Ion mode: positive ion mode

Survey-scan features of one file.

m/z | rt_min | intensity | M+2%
596.607 | 17.46 | 6.9e1 | -
610.619 | 17.46 | 6.3e1 | -
634.632 | 17.47 | 8.0e1 | -
660.640 | 17.47 | 6.4e1 | -
590.561 | 17.47 | 6.3e1 | -
606.597 | 17.51 | 8.9e1 | -
678.669 | 17.51 | 6.3e1 | -
582.593 | 17.53 | 6.3e1 | -
636.638 | 17.54 | 7.0e1 | -
578.557 | 17.55 | 6.9e1 | -
632.618 | 17.55 | 6.7e1 | -
580.581 | 17.56 | 8.3e1 | -
610.626 | 17.56 | 6.3e1 | -
171.188 | 17.57 | 2.9e2 | -
100.113 | 17.58 | 1.8e2 | -
564.544 | 17.58 | 7.2e1 | -
103.959 | 17.59 | 1.2e2 | -
102.130 | 17.59 | 8.7e1 | -
103.958 | 17.61 | 1.1e2 | -
158.967 | 17.62 | 7.7e1 | -
608.602 | 17.62 | 7.0e1 | -
606.590 | 17.64 | 7.7e1 | -
226.957 | 17.65 | 1.3e2 | -
594.586 | 17.65 | 7.8e1 | -
650.649 | 17.65 | 7.4e1 | -
606.598 | 17.67 | 7.7e1 | -
596.600 | 17.67 | 7.7e1 | -
620.614 | 17.67 | 7.6e1 | -
624.647 | 17.67 | 6.3e1 | -
608.610 | 17.68 | 9.0e1 | -
576.546 | 17.68 | 6.6e1 | -
562.528 | 17.68 | 6.3e1 | -
636.633 | 17.69 | 9.4e1 | -
592.580 | 17.70 | 8.5e1 | -
648.639 | 17.70 | 7.5e1 | -
632.605 | 17.71 | 7.7e1 | -
564.549 | 17.71 | 6.9e1 | -
624.633 | 17.71 | 6.6e1 | -
578.564 | 17.72 | 8.3e1 | -
590.566 | 17.72 | 6.9e1 | -
596.610 | 17.72 | 6.7e1 | -
538.530 | 17.72 | 6.5e1 | -
634.627 | 17.72 | 8.9e1 | -
622.624 | 17.72 | 8.7e1 | -
620.606 | 17.72 | 8.4e1 | -
580.573 | 17.72 | 7.2e1 | -
590.556 | 17.72 | 7.0e1 | -
593.569 | 17.72 | 6.5e1 | -
618.595 | 17.73 | 7.3e1 | -
610.621 | 17.73 | 7.0e1 | -
582.586 | 17.73 | 6.3e1 | -
595.591 | 17.73 | 6.3e1 | -
646.624 | 17.76 | 6.7e1 | -
594.595 | 17.77 | 8.1e1 | -
566.564 | 17.77 | 7.5e1 | -
604.576 | 17.77 | 7.2e1 | -
650.658 | 17.77 | 6.6e1 | -
664.669 | 17.77 | 6.6e1 | -
607.593 | 17.78 | 6.7e1 | -
144.982 | 17.79 | 4.2e2 | 55
103.958 | 17.79 | 1.6e2 | -
580.582 | 17.79 | 8.5e1 | -
527.854 | 17.80 | 7.9e1 | -
184.986 | 17.81 | 5.3e2 | -
143.961 | 17.81 | 4.5e2 | -
140.995 | 17.81 | 2.9e2 | -
145.956 | 17.81 | 2.5e2 | -
112.519 | 17.81 | 1.4e2 | -
113.017 | 17.81 | 1.4e2 | -
112.016 | 17.82 | 4.8e2 | -
100.509 | 17.82 | 3.9e2 | -
149.955 | 17.82 | 2.9e2 | -
299.889 | 17.82 | 2.3e2 | -
111.522 | 17.82 | 2.1e2 | -
151.954 | 17.82 | 1.6e2 | -
223.991 | 17.82 | 1.4e2 | -
115.967 | 17.82 | 1.3e2 | -
421.803 | 17.82 | 1.0e2 | -
297.891 | 17.82 | 9.2e1 | -
111.018 | 17.83 | 6.2e2 | -
182.972 | 17.83 | 2.9e2 | -
270.890 | 17.83 | 1.1e2 | -
272.891 | 17.83 | 6.6e1 | -
201.010 | 17.83 | 9.8e1 | -
165.987 | 17.83 | 6.8e1 | -
242.890 | 17.84 | 1.2e2 | -
254.921 | 17.87 | 6.8e1 | -
241.886 | 17.88 | 4.7e2 | -
213.892 | 17.88 | 1.0e2 | -
282.917 | 17.88 | 9.9e1 | -
131.932 | 17.89 | 7.7e1 | -
172.961 | 17.89 | 7.3e1 | -
199.983 | 17.90 | 8.0e1 | -
158.962 | 17.91 | 3.8e2 | -
275.893 | 17.91 | 8.0e1 | -
130.969 | 17.94 | 2.0e2 | -
128.954 | 17.94 | 1.6e2 | -
182.987 | 17.94 | 1.9e2 | -
111.983 | 17.94 | 9.5e1 | -
303.890 | 17.94 | 8.7e1 | -
147.972 | 17.94 | 6.9e1 | -
110.019 | 17.95 | 1.9e2 | -
147.970 | 17.95 | 7.4e1 | -
159.971 | 17.96 | 8.0e1 | -
154.996 | 17.98 | 1.8e2 | -
111.979 | 17.99 | 1.0e2 | -
408.792 | 18.00 | 7.7e1 | -
111.973 | 18.01 | 1.0e2 | -
142.965 | 18.02 | 8.3e1 | -
141.957 | 18.04 | 6.6e2 | -
113.962 | 18.04 | 5.9e2 | -
363.795 | 18.06 | 6.9e1 | -
258.890 | 18.07 | 1.7e2 | -
114.970 | 18.10 | 6.4e1 | -
287.893 | 18.10 | 1.1e2 | -
408.788 | 18.11 | 6.8e1 | -
246.867 | 18.12 | 1.8e2 | -
139.965 | 18.17 | 6.5e1 | -
155.000 | 18.24 | 7.3e1 | -
158.966 | 18.56 | 7.8e1 | -
